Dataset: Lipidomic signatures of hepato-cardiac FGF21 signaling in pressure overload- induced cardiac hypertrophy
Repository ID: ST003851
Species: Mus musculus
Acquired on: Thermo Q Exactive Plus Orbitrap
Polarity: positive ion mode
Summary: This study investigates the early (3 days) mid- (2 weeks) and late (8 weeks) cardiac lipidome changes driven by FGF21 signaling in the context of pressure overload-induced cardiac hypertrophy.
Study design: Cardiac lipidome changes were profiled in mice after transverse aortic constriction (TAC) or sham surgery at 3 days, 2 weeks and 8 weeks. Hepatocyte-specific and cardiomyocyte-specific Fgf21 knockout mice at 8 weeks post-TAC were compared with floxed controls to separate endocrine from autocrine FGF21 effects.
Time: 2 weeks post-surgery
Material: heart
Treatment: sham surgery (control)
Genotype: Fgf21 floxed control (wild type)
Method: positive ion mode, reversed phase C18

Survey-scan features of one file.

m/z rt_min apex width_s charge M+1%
422.325 0.92 1.3e7 10 1 27
372.310 0.96 3.8e7 8 1 23
526.292 0.96 9.1e6 6 - -
279.158 0.96 3.1e6 6 - -
416.336 0.99 1.3e7 8 - -
544.339 0.99 1.0e7 8 1 31
472.341 0.99 4.4e6 8 1 30
494.323 0.99 2.6e6 8 1 27
520.339 1.03 6.6e7 10 1 28
398.326 1.03 3.0e7 8 1 26
448.341 1.03 8.5e6 6 1 29
332.330 1.06 9.8e7 14 1 25
442.352 1.06 8.8e6 8 1 28
634.452 1.06 3.5e6 8 - -
424.341 1.09 8.9e7 8 1 27
546.399 1.09 5.0e6 6 1 29
590.425 1.09 4.1e6 8 1 34
386.326 1.09 2.4e6 8 1 23
502.373 1.13 4.7e6 8 1 29
366.336 1.13 3.8e6 6 - -
546.355 1.13 3.5e6 9 1 30
458.347 1.16 3.2e6 7 1 27
466.292 1.19 4.5e6 6 1 25
604.405 1.20 2.9e6 6 1 32
496.339 1.27 4.1e8 8 1 27
400.341 1.27 1.1e8 6 1 25
360.361 1.27 3.0e7 8 1 27
518.320 1.27 8.6e6 8 1 27
530.346 1.27 5.8e6 8 1 34
502.314 1.27 4.9e6 8 - -
522.354 1.33 2.3e7 11 1 29
454.292 1.33 4.0e6 7 1 21
444.367 1.33 3.8e6 7 1 25
426.357 1.36 6.3e7 6 1 28
682.363 1.44 4.0e6 5 1 37
654.332 1.44 3.1e6 5 1 35
368.351 1.44 2.6e6 5 1 23
724.410 1.44 2.4e6 5 1 40
360.362 1.45 4.3e7 4 1 27
510.355 1.49 4.5e6 5 1 28
524.370 1.77 2.5e8 5 1 29
546.351 1.77 8.0e6 7 1 30
1047.733 1.77 3.7e6 4 1 55
428.372 1.82 4.0e7 6 1 28
454.388 1.86 6.8e6 7 1 30
482.324 1.88 6.8e6 5 1 25
388.394 2.05 5.5e6 4 1 29
538.386 2.15 3.0e6 6 1 31
440.410 2.17 6.6e7 5 1 29
552.403 2.61 4.0e6 7 1 30
381.297 2.94 4.3e6 4 1 23
747.593 2.94 3.4e6 5 1 44
391.284 3.04 4.3e6 4 1 26
436.342 3.04 2.7e6 4 1 28
468.441 3.17 4.0e7 4 1 32
708.416 3.23 6.1e6 4 1 42
722.431 3.23 3.9e6 4 1 43
666.369 3.23 3.3e6 4 1 37
679.563 3.32 4.8e6 4 1 44
340.284 3.32 4.7e6 4 2 44
723.589 3.36 1.3e7 5 1 47
362.297 3.36 7.5e6 5 2 46
723.589 3.55 9.5e6 5 1 46
362.297 3.55 3.2e6 4 2 49
540.426 3.61 1.3e7 4 1 34
481.874 4.02 3.4e6 5 2 63
503.887 4.12 7.3e6 5 2 63
1006.767 4.12 2.6e6 5 1 63
852.554 4.26 3.1e6 6 1 53
503.887 4.35 3.0e6 5 2 65
422.399 4.41 2.5e7 5 1 29
554.441 4.42 8.5e6 5 1 35
751.619 4.42 5.0e6 5 1 47
376.313 4.42 3.1e6 5 2 49
828.551 4.47 1.8e7 7 1 51
878.566 4.72 1.9e7 7 1 53
786.506 4.72 1.0e7 7 1 48
751.619 4.75 3.0e6 5 1 48
804.552 4.78 1.4e7 9 1 48
568.457 4.84 5.1e6 6 1 35
778.536 4.87 2.4e7 7 1 47
780.551 4.95 2.4e7 8 1 46
645.476 4.95 3.1e6 7 2 81
701.560 5.00 9.8e6 8 1 43
854.568 5.02 1.4e7 8 1 52
826.534 5.09 2.4e6 12 1 51
804.547 5.13 6.1e7 13 1 44
880.584 5.14 8.8e6 8 1 58
599.503 5.14 3.2e6 6 1 41
864.589 5.16 3.1e6 7 1 54
754.538 5.21 3.9e6 8 1 43
625.518 5.28 4.2e6 6 1 38
830.563 5.30 1.9e9 7 1 51
184.073 5.30 5.8e6 7 1 5
770.512 5.30 3.1e6 7 1 51
902.573 5.30 2.7e6 7 1 53
833.557 5.31 2.6e6 7 - -
575.502 5.34 2.8e6 6 1 47
762.506 5.35 2.9e7 6 1 44
812.522 5.35 3.9e6 6 1 53
